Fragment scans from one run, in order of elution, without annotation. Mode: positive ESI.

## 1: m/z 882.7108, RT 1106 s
mass & I(rel) \\
381.154 & 100 \\
325.091 & 53 \\
623.413 & 41 \\
307.080 & 29 \\
511.289 & 20 \\
382.158 & 19 \\
735.534 & 17 \\
624.415 & 15 \\
437.213 & 11 \\
493.279 & 11 \\
399.164 & 10 \\
263.092 & 9 \\
736.538 & 7 \\
279.086 & 7 \\
326.097 & 7 \\
512.289 & 6 \\
308.086 & 5 \\
679.476 & 5 \\
865.682 & 4 \\

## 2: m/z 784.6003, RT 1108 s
mass & I(rel) \\
353.159 & 100 \\
279.087 & 82 \\
297.097 & 59 \\
595.418 & 47 \\
409.221 & 27 \\
465.283 & 26 \\
354.161 & 22 \\
596.420 & 17 \\
235.096 & 15 \\
280.092 & 12 \\
410.222 & 10 \\
521.342 & 9 \\
651.478 & 8 \\
298.100 & 7 \\
466.288 & 6 \\
525.304 & 5 \\
522.345 & 4 \\

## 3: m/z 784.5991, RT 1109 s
mass & I(rel) \\
353.158 & 100 \\
279.087 & 74 \\
297.097 & 50 \\
595.417 & 43 \\
409.222 & 22 \\
465.284 & 22 \\
354.161 & 18 \\
596.422 & 16 \\
235.097 & 15 \\
280.090 & 12 \\
466.287 & 8 \\
521.346 & 8 \\
298.099 & 7 \\
410.222 & 6 \\
525.304 & 6 \\
651.482 & 5 \\
522.351 & 5 \\
336.143 & 4 \\

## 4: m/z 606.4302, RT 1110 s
mass & I(rel) \\
219.174 & 100 \\
563.228 & 51 \\
163.111 & 24 \\
564.234 & 15 \\
149.060 & 14 \\
107.050 & 11 \\
205.121 & 11 \\
219.212 & 9 \\
220.174 & 8 \\
415.175 & 5 \\
527.303 & 5 \\
261.182 & 5 \\

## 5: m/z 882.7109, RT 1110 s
mass & I(rel) \\
381.154 & 100 \\
325.092 & 76 \\
307.081 & 41 \\
623.413 & 40 \\
511.289 & 21 \\
437.216 & 19 \\
382.157 & 18 \\
735.539 & 15 \\
624.416 & 15 \\
399.164 & 13 \\
326.095 & 13 \\
493.277 & 9 \\
263.092 & 9 \\
736.543 & 8 \\
279.087 & 7 \\
865.676 & 6 \\
308.086 & 6 \\
512.293 & 5 \\

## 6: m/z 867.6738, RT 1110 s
mass & I(rel) \\
436.232 & 100 \\
380.171 & 83 \\
362.159 & 63 \\
678.489 & 36 \\
437.236 & 26 \\
323.112 & 25 \\
548.355 & 21 \\
492.295 & 21 \\
381.174 & 17 \\
679.497 & 15 \\
509.310 & 15 \\
379.171 & 14 \\
363.162 & 14 \\
790.616 & 13 \\
378.155 & 12 \\
566.365 & 12 \\
360.144 & 11 \\
434.222 & 9 \\
435.222 & 6 \\
734.559 & 6 \\
493.297 & 6 \\
549.358 & 5 \\
290.171 & 5 \\
791.620 & 5 \\
334.165 & 5 \\
454.241 & 4 \\
793.573 & 4 \\
382.178 & 4 \\

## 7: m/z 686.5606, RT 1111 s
mass & I(rel) \\
241.071 & 100 \\
315.144 & 68 \\
297.133 & 60 \\
239.055 & 51 \\
427.268 & 39 \\
313.128 & 30 \\
425.252 & 24 \\
257.066 & 18 \\
221.046 & 18 \\
242.074 & 13 \\
316.147 & 12 \\
169.050 & 11 \\
426.255 & 10 \\
298.137 & 10 \\
240.059 & 10 \\
295.118 & 9 \\
537.376 & 9 \\
428.271 & 9 \\
195.066 & 9 \\
223.060 & 9 \\
539.393 & 9 \\
197.081 & 9 \\
314.131 & 7 \\
259.081 & 6 \\
369.189 & 5 \\
149.061 & 4 \\
179.071 & 4 \\

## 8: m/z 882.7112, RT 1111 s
mass & I(rel) \\
381.153 & 100 \\
325.092 & 91 \\
623.414 & 51 \\
307.082 & 45 \\
437.216 & 25 \\
511.285 & 20 \\
735.537 & 19 \\
382.157 & 19 \\
624.416 & 17 \\
326.095 & 15 \\
493.277 & 13 \\
399.165 & 10 \\
279.086 & 9 \\
263.093 & 9 \\
736.540 & 8 \\
865.677 & 8 \\
512.291 & 7 \\
679.475 & 7 \\
438.216 & 5 \\
882.704 & 5 \\
308.086 & 5 \\
494.280 & 4 \\

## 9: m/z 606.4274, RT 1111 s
mass & I(rel) \\
219.176 & 100 \\
563.230 & 40 \\
564.231 & 13 \\
163.120 & 9 \\
220.177 & 9 \\
261.185 & 9 \\
471.289 & 8 \\
164.116 & 7 \\
259.173 & 6 \\
149.063 & 5 \\
415.169 & 5 \\
205.105 & 5 \\
417.193 & 4 \\
153.006 & 4 \\

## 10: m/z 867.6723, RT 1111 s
mass & I(rel) \\
436.232 & 100 \\
380.171 & 71 \\
362.160 & 59 \\
678.493 & 35 \\
437.238 & 20 \\
492.295 & 19 \\
548.353 & 15 \\
381.174 & 15 \\
867.662 & 14 \\
679.499 & 13 \\
323.115 & 13 \\
363.166 & 13 \\
378.151 & 13 \\
434.215 & 10 \\
379.172 & 10 \\
791.621 & 8 \\
566.365 & 8 \\
360.141 & 8 \\
549.357 & 8 \\
509.302 & 8 \\
790.623 & 7 \\
490.281 & 5 \\
493.297 & 5 \\
681.455 & 5 \\
608.391 & 4 \\
546.346 & 4 \\
334.164 & 4 \\

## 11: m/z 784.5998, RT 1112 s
mass & I(rel) \\
353.159 & 100 \\
297.097 & 63 \\
279.087 & 63 \\
595.420 & 32 \\
354.163 & 22 \\
409.219 & 20 \\
465.285 & 17 \\
235.097 & 12 \\
596.423 & 11 \\
280.090 & 11 \\
336.143 & 10 \\
298.099 & 9 \\
410.222 & 7 \\
521.345 & 6 \\
466.287 & 6 \\
392.208 & 5 \\
207.101 & 5 \\
707.548 & 4 \\
651.479 & 4 \\
525.304 & 4 \\

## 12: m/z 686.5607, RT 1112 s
mass & I(rel) \\
241.071 & 100 \\
315.144 & 53 \\
297.133 & 47 \\
427.269 & 32 \\
239.056 & 18 \\
313.129 & 13 \\
169.050 & 11 \\
242.074 & 11 \\
259.082 & 10 \\
197.081 & 9 \\
221.045 & 9 \\
428.269 & 8 \\
316.147 & 8 \\
425.254 & 8 \\
223.061 & 7 \\
298.136 & 7 \\
539.393 & 7 \\
195.066 & 6 \\
257.064 & 5 \\
371.207 & 5 \\
295.117 & 4 \\
151.075 & 4 \\

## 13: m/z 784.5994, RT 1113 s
mass & I(rel) \\
353.160 & 100 \\
297.098 & 66 \\
279.087 & 58 \\
595.420 & 29 \\
354.163 & 18 \\
409.222 & 18 \\
465.283 & 16 \\
298.100 & 11 \\
235.098 & 11 \\
596.427 & 10 \\
336.143 & 8 \\
280.090 & 8 \\
207.102 & 5 \\
521.346 & 5 \\
410.222 & 5 \\
466.287 & 5 \\
483.295 & 4 \\
707.540 & 4 \\
392.208 & 4 \\
525.305 & 4 \\

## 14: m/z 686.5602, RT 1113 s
mass & I(rel) \\
241.071 & 100 \\
315.144 & 38 \\
297.133 & 33 \\
427.269 & 24 \\
259.082 & 15 \\
242.075 & 12 \\
371.206 & 11 \\
169.051 & 11 \\
239.055 & 10 \\
197.081 & 8 \\
221.045 & 8 \\
223.061 & 7 \\
313.127 & 7 \\
539.392 & 7 \\
195.066 & 6 \\
483.332 & 6 \\
428.270 & 5 \\
316.145 & 5 \\
425.254 & 5 \\

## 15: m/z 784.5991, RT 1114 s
mass & I(rel) \\
353.159 & 100 \\
297.098 & 73 \\
279.087 & 48 \\
595.419 & 29 \\
354.163 & 22 \\
409.222 & 17 \\
465.283 & 13 \\
298.101 & 12 \\
596.424 & 11 \\
235.097 & 9 \\
280.091 & 9 \\
336.145 & 8 \\
483.293 & 6 \\
707.544 & 6 \\
207.103 & 6 \\
410.222 & 5 \\
521.348 & 5 \\
466.287 & 4 \\

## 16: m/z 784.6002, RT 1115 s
mass & I(rel) \\
353.160 & 100 \\
297.098 & 85 \\
279.087 & 49 \\
595.419 & 31 \\
354.163 & 20 \\
409.222 & 18 \\
298.100 & 13 \\
465.285 & 12 \\
596.423 & 11 \\
336.144 & 10 \\
483.295 & 10 \\
235.097 & 9 \\
707.545 & 8 \\
207.102 & 7 \\
280.090 & 6 \\
410.222 & 6 \\
521.346 & 5 \\
466.287 & 4 \\

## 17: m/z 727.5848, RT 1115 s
mass & I(rel) \\
727.575 & 100 \\
227.189 & 21 \\
247.203 & 16 \\
426.377 & 16 \\
161.117 & 15 \\
260.808 & 15 \\
429.375 & 15 \\
81.077 & 15 \\
725.588 & 15 \\
246.196 & 15 \\
89.058 & 15 \\
344.299 & 15 \\
275.164 & 14 \\
279.175 & 14 \\
99.074 & 13 \\
353.227 & 12 \\
661.465 & 12 \\
107.046 & 12 \\
217.198 & 12 \\
307.264 & 12 \\
316.199 & 12 \\
672.978 & 12 \\
205.124 & 11 \\
539.403 & 11 \\
407.356 & 11 \\
595.141 & 11 \\
139.076 & 10 \\
327.173 & 10 \\

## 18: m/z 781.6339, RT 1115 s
mass & I(rel) \\
297.097 & 100 \\
353.160 & 97 \\
336.144 & 72 \\
279.087 & 41 \\
392.207 & 31 \\
595.420 & 30 \\
409.220 & 22 \\
522.341 & 21 \\
410.217 & 21 \\
337.147 & 15 \\
465.284 & 12 \\
483.292 & 10 \\
354.158 & 10 \\
290.141 & 8 \\
707.544 & 8 \\
334.129 & 7 \\
235.097 & 7 \\
393.209 & 6 \\
523.343 & 6 \\
246.149 & 6 \\
521.343 & 6 \\
466.278 & 6 \\
651.480 & 5 \\
207.103 & 5 \\
634.463 & 4 \\
169.049 & 4 \\
411.219 & 4 \\
261.075 & 4 \\

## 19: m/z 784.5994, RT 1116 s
mass & I(rel) \\
353.160 & 100 \\
297.098 & 99 \\
279.086 & 41 \\
595.420 & 34 \\
354.162 & 21 \\
409.221 & 18 \\
298.100 & 15 \\
465.283 & 14 \\
596.422 & 12 \\
336.143 & 11 \\
483.295 & 10 \\
707.545 & 9 \\
235.097 & 8 \\
280.090 & 7 \\
410.222 & 7 \\
207.103 & 7 \\
651.483 & 5 \\
261.076 & 5 \\
337.148 & 5 \\
466.289 & 4 \\
521.345 & 4 \\
392.206 & 4 \\

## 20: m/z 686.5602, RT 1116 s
mass & I(rel) \\
241.071 & 100 \\
315.144 & 53 \\
297.133 & 45 \\
427.268 & 29 \\
239.055 & 17 \\
221.045 & 17 \\
425.252 & 15 \\
313.127 & 14 \\
242.076 & 12 \\
537.378 & 10 \\
316.148 & 10 \\
259.081 & 10 \\
169.050 & 9 \\
295.119 & 8 \\
197.082 & 8 \\
195.065 & 8 \\
539.391 & 7 \\
428.272 & 7 \\
223.061 & 7 \\
538.377 & 6 \\
426.256 & 6 \\
298.136 & 6 \\
371.206 & 5 \\
257.068 & 5 \\

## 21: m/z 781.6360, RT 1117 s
mass & I(rel) \\
353.160 & 100 \\
297.097 & 87 \\
336.144 & 81 \\
279.087 & 37 \\
595.421 & 32 \\
392.206 & 31 \\
410.217 & 24 \\
522.340 & 21 \\
409.221 & 17 \\
465.284 & 17 \\
337.147 & 12 \\
483.295 & 11 \\
354.154 & 10 \\
707.542 & 10 \\
290.139 & 8 \\
334.129 & 7 \\
246.148 & 6 \\
634.466 & 6 \\
393.208 & 6 \\
466.280 & 6 \\
318.134 & 6 \\
523.343 & 6 \\
169.050 & 5 \\
207.103 & 5 \\
235.096 & 5 \\
261.076 & 5 \\
411.218 & 4 \\
448.268 & 4 \\

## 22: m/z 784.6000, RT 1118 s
mass & I(rel) \\
353.160 & 100 \\
297.098 & 84 \\
279.087 & 42 \\
595.419 & 34 \\
354.163 & 23 \\
465.285 & 18 \\
409.222 & 14 \\
298.101 & 13 \\
596.426 & 12 \\
336.144 & 12 \\
483.292 & 11 \\
707.547 & 8 \\
207.102 & 6 \\
280.090 & 6 \\
410.221 & 5 \\
337.146 & 5 \\
235.098 & 5 \\
466.287 & 5 \\
261.077 & 5 \\
392.207 & 5 \\
708.549 & 5 \\

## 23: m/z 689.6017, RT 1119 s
mass & I(rel) \\
241.071 & 100 \\
242.074 & 41 \\
315.145 & 23 \\
297.135 & 19 \\
259.082 & 16 \\
316.147 & 13 \\
223.058 & 11 \\
298.139 & 11 \\
169.049 & 10 \\
428.267 & 8 \\
243.076 & 8 \\
484.335 & 7 \\
195.067 & 7 \\
197.080 & 7 \\
429.273 & 6 \\
427.266 & 6 \\
372.212 & 6 \\
371.205 & 6 \\
299.140 & 6 \\
151.077 & 6 \\
409.387 & 6 \\
260.084 & 5 \\
540.396 & 4 \\
317.149 & 4 \\

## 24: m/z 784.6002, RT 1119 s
mass & I(rel) \\
353.160 & 100 \\
297.098 & 85 \\
279.087 & 46 \\
595.420 & 36 \\
354.162 & 22 \\
465.284 & 18 \\
409.221 & 15 \\
596.423 & 13 \\
298.100 & 13 \\
336.143 & 11 \\
483.295 & 11 \\
707.543 & 9 \\
280.090 & 7 \\
410.222 & 6 \\
261.076 & 6 \\
466.287 & 5 \\
235.097 & 5 \\
207.102 & 5 \\
337.146 & 5 \\
708.546 & 4 \\
335.146 & 4 \\

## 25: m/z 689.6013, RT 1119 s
mass & I(rel) \\
241.071 & 100 \\
242.075 & 31 \\
315.145 & 20 \\
297.135 & 15 \\
316.146 & 15 \\
259.081 & 14 \\
169.050 & 11 \\
484.331 & 9 \\
427.266 & 8 \\
298.137 & 8 \\
428.271 & 8 \\
372.208 & 7 \\
371.204 & 6 \\
243.076 & 6 \\
197.083 & 6 \\
260.084 & 6 \\
151.075 & 5 \\
195.066 & 5 \\
179.071 & 4 \\
223.060 & 4 \\

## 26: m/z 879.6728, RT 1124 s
mass & I(rel) \\
448.231 & 100 \\
392.171 & 69 \\
381.154 & 48 \\
325.090 & 47 \\
374.159 & 43 \\
690.491 & 42 \\
449.236 & 26 \\
504.293 & 26 \\
623.413 & 23 \\
307.080 & 19 \\
560.358 & 19 \\
879.661 & 17 \\
578.366 & 16 \\
511.290 & 15 \\
802.616 & 14 \\
691.497 & 14 \\
393.176 & 13 \\
735.538 & 12 \\
437.215 & 10 \\
375.162 & 10 \\
399.165 & 9 \\
579.370 & 7 \\
679.474 & 7 \\
803.620 & 7 \\
466.241 & 7 \\
505.298 & 6 \\
561.357 & 6 \\
279.088 & 5 \\

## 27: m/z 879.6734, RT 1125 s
mass & I(rel) \\
448.232 & 100 \\
392.169 & 68 \\
325.092 & 53 \\
381.153 & 52 \\
374.159 & 48 \\
690.491 & 46 \\
623.414 & 30 \\
879.664 & 27 \\
691.493 & 25 \\
449.237 & 24 \\
504.293 & 23 \\
560.357 & 21 \\
802.615 & 20 \\
511.289 & 20 \\
307.083 & 19 \\
578.366 & 17 \\
735.539 & 15 \\
393.171 & 13 \\
399.164 & 12 \\
375.163 & 10 \\
437.215 & 10 \\
803.616 & 9 \\
493.278 & 7 \\
561.358 & 7 \\
579.370 & 7 \\
466.240 & 6 \\
865.682 & 6 \\
746.552 & 5 \\

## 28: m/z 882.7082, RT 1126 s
mass & I(rel) \\
325.091 & 100 \\
381.153 & 95 \\
623.414 & 65 \\
511.289 & 40 \\
307.081 & 36 \\
735.538 & 31 \\
448.232 & 25 \\
392.168 & 22 \\
624.418 & 21 \\
382.156 & 20 \\
437.216 & 19 \\
399.164 & 19 \\
374.160 & 17 \\
326.095 & 17 \\
493.280 & 17 \\
449.235 & 17 \\
736.542 & 15 \\
393.174 & 12 \\
679.476 & 11 \\
691.497 & 11 \\
512.291 & 10 \\
690.493 & 9 \\
375.161 & 9 \\
865.667 & 9 \\
279.086 & 8 \\
880.666 & 8 \\
263.090 & 8 \\
567.356 & 6 \\

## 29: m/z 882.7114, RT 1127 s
mass & I(rel) \\
325.092 & 100 \\
381.154 & 96 \\
623.412 & 59 \\
307.081 & 37 \\
511.287 & 37 \\
735.538 & 33 \\
448.231 & 24 \\
624.416 & 23 \\
392.169 & 20 \\
437.215 & 20 \\
493.279 & 19 \\
399.165 & 18 \\
449.235 & 18 \\
382.156 & 17 \\
374.158 & 16 \\
736.540 & 15 \\
326.094 & 14 \\
691.494 & 11 \\
679.476 & 11 \\
512.289 & 10 \\
393.174 & 10 \\
375.163 & 9 \\
865.674 & 9 \\
279.086 & 8 \\
690.493 & 7 \\
880.673 & 7 \\
263.092 & 6 \\
625.421 & 6 \\

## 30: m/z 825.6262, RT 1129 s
mass & I(rel) \\
325.092 & 100 \\
307.080 & 27 \\
437.215 & 24 \\
825.620 & 23 \\
679.478 & 22 \\
326.094 & 14 \\
567.348 & 13 \\
455.225 & 11 \\
343.098 & 7 \\
680.477 & 6 \\
263.092 & 4 \\
568.359 & 4 \\

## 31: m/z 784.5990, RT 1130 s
mass & I(rel) \\
297.097 & 100 \\
353.158 & 69 \\
409.220 & 57 \\
595.417 & 52 \\
279.086 & 50 \\
707.543 & 30 \\
465.282 & 24 \\
596.421 & 24 \\
298.100 & 17 \\
521.347 & 13 \\
651.479 & 13 \\
354.162 & 12 \\
708.554 & 11 \\
410.225 & 11 \\
483.295 & 9 \\
466.285 & 9 \\
280.090 & 7 \\
251.092 & 4 \\
335.147 & 4 \\
371.167 & 4 \\

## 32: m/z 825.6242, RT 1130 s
mass & I(rel) \\
325.091 & 100 \\
307.081 & 27 \\
679.474 & 15 \\
825.620 & 14 \\
437.216 & 14 \\
455.226 & 13 \\
567.354 & 12 \\
326.096 & 12 \\
343.103 & 9 \\
680.483 & 6 \\
263.089 & 5 \\
549.349 & 5 \\

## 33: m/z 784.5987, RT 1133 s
mass & I(rel) \\
297.097 & 100 \\
353.159 & 71 \\
279.086 & 56 \\
707.543 & 52 \\
595.420 & 41 \\
409.220 & 41 \\
465.282 & 35 \\
298.100 & 24 \\
708.547 & 22 \\
596.421 & 15 \\
102.091 & 11 \\
251.092 & 11 \\
233.080 & 11 \\
521.342 & 11 \\
354.164 & 11 \\
483.298 & 10 \\
466.283 & 8 \\
410.226 & 8 \\
335.148 & 8 \\
261.074 & 8 \\
709.557 & 6 \\
363.210 & 5 \\
651.483 & 5 \\
280.087 & 5 \\
371.164 & 4 \\

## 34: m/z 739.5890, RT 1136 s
mass & I(rel) \\
739.581 & 100 \\
409.377 & 30 \\
410.385 & 19 \\
259.240 & 18 \\
425.373 & 13 \\
191.179 & 12 \\
177.168 & 7 \\
257.228 & 7 \\
231.215 & 6 \\
135.121 & 6 \\
703.542 & 6 \\
163.146 & 6 \\
203.176 & 6 \\
205.197 & 5 \\
353.197 & 5 \\
189.159 & 5 \\
467.368 & 4 \\
111.120 & 4 \\
109.100 & 4 \\
331.256 & 4 \\
206.209 & 4 \\
407.371 & 4 \\
443.378 & 4 \\
421.340 & 4 \\
95.085 & 4 \\
437.321 & 3 \\
737.698 & 3 \\
433.279 & 3 \\

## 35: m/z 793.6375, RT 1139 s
mass & I(rel) \\
348.143 & 100 \\
404.205 & 47 \\
422.216 & 33 \\
534.342 & 31 \\
181.052 & 20 \\
349.148 & 17 \\
535.342 & 14 \\
646.467 & 10 \\
366.151 & 10 \\
258.148 & 8 \\
405.209 & 7 \\
478.278 & 7 \\
423.218 & 6 \\
304.152 & 6 \\
590.404 & 6 \\
302.137 & 5 \\
460.269 & 5 \\
647.467 & 4 \\

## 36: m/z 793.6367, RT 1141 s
mass & I(rel) \\
348.142 & 100 \\
404.206 & 41 \\
422.214 & 30 \\
534.339 & 25 \\
181.050 & 21 \\
349.147 & 16 \\
258.149 & 10 \\
405.211 & 9 \\
535.342 & 9 \\
366.152 & 8 \\
646.465 & 8 \\
478.277 & 7 \\
590.407 & 7 \\
304.153 & 7 \\
423.221 & 6 \\
302.138 & 6 \\
256.134 & 4 \\
330.132 & 4 \\

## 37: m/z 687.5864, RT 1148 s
mass & I(rel) \\
191.176 & 100 \\
409.378 & 84 \\
411.388 & 78 \\
217.194 & 72 \\
205.197 & 65 \\
412.394 & 64 \\
175.150 & 64 \\
410.395 & 58 \\
407.369 & 57 \\
95.084 & 52 \\
221.154 & 48 \\
187.148 & 46 \\
161.132 & 43 \\
219.209 & 43 \\
163.144 & 37 \\
189.163 & 36 \\
425.374 & 36 \\
203.176 & 31 \\
109.101 & 31 \\
135.113 & 30 \\
177.165 & 30 \\
229.195 & 30 \\
426.383 & 29 \\
206.198 & 28 \\
207.177 & 28 \\
405.343 & 25 \\
435.286 & 24 \\
172.026 & 23 \\

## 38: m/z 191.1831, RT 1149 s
mass & I(rel) \\
191.180 & 100 \\
109.101 & 39 \\
135.114 & 23 \\
121.098 & 14 \\
149.133 & 14 \\
95.084 & 13 \\
107.085 & 10 \\
91.057 & 6 \\
119.054 & 5 \\
120.056 & 5 \\
73.966 & 5 \\
147.120 & 4 \\
135.135 & 4 \\
123.116 & 4 \\
164.143 & 4 \\
167.968 & 4 \\
148.127 & 3 \\
136.116 & 3 \\
151.086 & 3 \\

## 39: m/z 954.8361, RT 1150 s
mass & I(rel) \\
409.382 & 100 \\
410.386 & 33 \\
191.180 & 24 \\
486.428 & 13 \\
205.196 & 11 \\
203.179 & 5 \\

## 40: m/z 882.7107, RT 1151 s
mass & I(rel) \\
325.092 & 100 \\
381.155 & 65 \\
623.416 & 41 \\
511.289 & 31 \\
735.538 & 28 \\
307.080 & 27 \\
399.162 & 19 \\
437.216 & 18 \\
493.277 & 17 \\
736.541 & 16 \\
382.157 & 14 \\
326.093 & 13 \\
624.414 & 13 \\
512.291 & 9 \\
679.476 & 7 \\
567.348 & 6 \\
353.161 & 5 \\
297.096 & 5 \\
279.087 & 5 \\
494.283 & 5 \\
381.199 & 4 \\
308.084 & 4 \\
455.224 & 4 \\
791.606 & 4 \\

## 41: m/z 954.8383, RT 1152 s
mass & I(rel) \\
409.382 & 100 \\
410.385 & 31 \\
191.179 & 24 \\
486.427 & 12 \\
205.195 & 9 \\
217.195 & 4 \\

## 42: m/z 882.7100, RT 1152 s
mass & I(rel) \\
325.091 & 100 \\
381.154 & 95 \\
623.414 & 44 \\
511.288 & 39 \\
735.538 & 35 \\
307.081 & 30 \\
399.164 & 25 \\
493.276 & 24 \\
326.095 & 18 \\
624.418 & 17 \\
382.156 & 17 \\
437.216 & 16 \\
736.540 & 16 \\
512.290 & 13 \\
494.279 & 7 \\
455.223 & 6 \\
235.095 & 6 \\
679.475 & 6 \\
263.090 & 6 \\
567.349 & 6 \\
400.164 & 5 \\
343.102 & 5 \\
279.087 & 5 \\
308.083 & 5 \\
438.222 & 5 \\
289.070 & 5 \\
865.676 & 5 \\
261.073 & 4 \\

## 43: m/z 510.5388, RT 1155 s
mass & I(rel) \\
491.415 & 100 \\
508.548 & 98 \\
508.534 & 81 \\
491.522 & 71 \\
492.536 & 37 \\
492.413 & 27 \\
510.543 & 25 \\
452.481 & 16 \\
239.123 & 13 \\
435.409 & 13 \\
88.073 & 12 \\
73.043 & 12 \\
97.064 & 11 \\
242.170 & 11 \\
99.114 & 10 \\
508.320 & 10 \\
137.132 & 10 \\
493.545 & 10 \\
446.182 & 10 \\
211.236 & 10 \\
433.301 & 9 \\
493.492 & 9 \\
322.194 & 9 \\
217.195 & 9 \\
494.539 & 9 \\
490.502 & 8 \\
368.016 & 8 \\
397.121 & 8 \\

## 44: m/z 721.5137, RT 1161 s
mass & I(rel) \\
721.506 & 100 \\
663.450 & 2 \\
664.450 & 1 \\
423.394 & 1 \\
409.378 & 1 \\
425.378 & 1 \\

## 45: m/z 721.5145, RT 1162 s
mass & I(rel) \\
721.506 & 100 \\
663.452 & 2 \\
423.398 & 1 \\
205.197 & 1 \\
425.378 & 1 \\
217.199 & 1 \\
664.449 & 1 \\

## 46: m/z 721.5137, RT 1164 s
mass & I(rel) \\
721.505 & 100 \\
425.380 & 2 \\
423.400 & 2 \\
663.456 & 2 \\
205.197 & 1 \\
409.379 & 1 \\
191.179 & 1 \\
407.364 & 1 \\
410.382 & 1 \\
607.376 & 1 \\
217.198 & 1 \\
109.100 & 1 \\
149.139 & 1 \\
664.457 & 1 \\
424.401 & 1 \\
219.213 & 1 \\
231.207 & 1 \\

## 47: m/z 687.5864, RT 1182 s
mass & I(rel) \\
109.098 & 100 \\
88.074 & 77 \\
407.366 & 59 \\
409.381 & 54 \\
191.181 & 52 \\
203.179 & 49 \\
217.195 & 44 \\
137.132 & 43 \\
205.192 & 43 \\
410.388 & 37 \\
149.129 & 37 \\
135.114 & 36 \\
205.200 & 32 \\
123.111 & 28 \\
134.109 & 25 \\
215.176 & 24 \\
411.393 & 24 \\
427.391 & 22 \\
245.230 & 22 \\
247.243 & 22 \\
119.081 & 21 \\
667.643 & 20 \\
672.663 & 18 \\
328.238 & 16 \\
412.405 & 15 \\
423.360 & 15 \\
111.076 & 15 \\
204.097 & 15 \\

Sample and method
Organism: Euphorbia abdelkuri
Instrument: Maxis II q-TOF
Study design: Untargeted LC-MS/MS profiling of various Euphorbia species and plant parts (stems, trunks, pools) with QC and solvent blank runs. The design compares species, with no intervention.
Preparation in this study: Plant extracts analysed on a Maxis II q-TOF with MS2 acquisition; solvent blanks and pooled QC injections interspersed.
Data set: Various plant parts
Accession: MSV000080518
